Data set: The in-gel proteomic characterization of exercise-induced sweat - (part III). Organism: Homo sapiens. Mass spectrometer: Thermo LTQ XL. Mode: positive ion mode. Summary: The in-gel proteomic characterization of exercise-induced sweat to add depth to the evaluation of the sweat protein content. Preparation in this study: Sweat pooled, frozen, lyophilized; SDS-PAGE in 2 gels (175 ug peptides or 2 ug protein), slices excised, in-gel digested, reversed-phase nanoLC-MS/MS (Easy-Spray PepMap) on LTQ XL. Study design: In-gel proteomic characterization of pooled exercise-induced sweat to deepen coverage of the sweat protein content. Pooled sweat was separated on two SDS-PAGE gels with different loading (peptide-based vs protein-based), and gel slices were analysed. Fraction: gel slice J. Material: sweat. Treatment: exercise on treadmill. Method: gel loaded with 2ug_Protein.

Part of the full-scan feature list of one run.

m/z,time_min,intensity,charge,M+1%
1113.923,39.22,4.4e5,-,-
860.903,39.22,4.4e5,-,-
812.195,39.65,6.6e5,-,-
875.481,39.65,4.5e5,-,-
907.986,39.71,2.4e8,2,103
1037.538,39.71,3.7e7,1,57
1814.963,39.71,3.6e7,1,105
1254.694,39.71,2.5e7,1,75
1324.685,39.71,1.5e7,1,74
378.201,39.71,1.4e7,1,21
778.432,39.71,8.0e6,1,34
491.284,39.71,7.7e6,1,25
760.421,39.71,7.4e6,1,48
1437.769,39.71,5.9e6,1,79
1237.654,39.71,5.4e6,1,66
647.338,39.71,4.5e6,1,35
699.343,39.71,4.3e6,1,36
940.490,39.71,4.1e6,1,21
605.659,39.71,4.0e6,3,136
801.405,39.71,3.9e6,2,80
1601.804,39.71,3.7e6,1,92
665.348,39.71,3.6e6,1,36
578.316,39.71,3.5e6,1,27
686.091,39.71,3.4e6,-,-
827.402,39.71,3.4e6,1,41
1150.622,39.71,3.3e6,1,64
1255.195,39.71,3.0e6,-,-
733.893,39.71,2.5e6,2,76
686.342,39.71,2.4e6,-,-
1550.852,39.71,2.3e6,1,76
775.930,39.71,2.1e6,2,75
519.272,39.71,2.0e6,2,70
940.828,39.71,2.0e6,-,-
1210.311,39.71,1.9e6,3,214
629.327,39.71,1.6e6,1,32
571.286,39.71,1.6e6,1,25
685.840,39.71,1.3e6,-,-
686.592,39.71,1.3e6,-,-
783.577,39.71,1.2e6,-,-
899.480,39.71,1.1e6,-,-
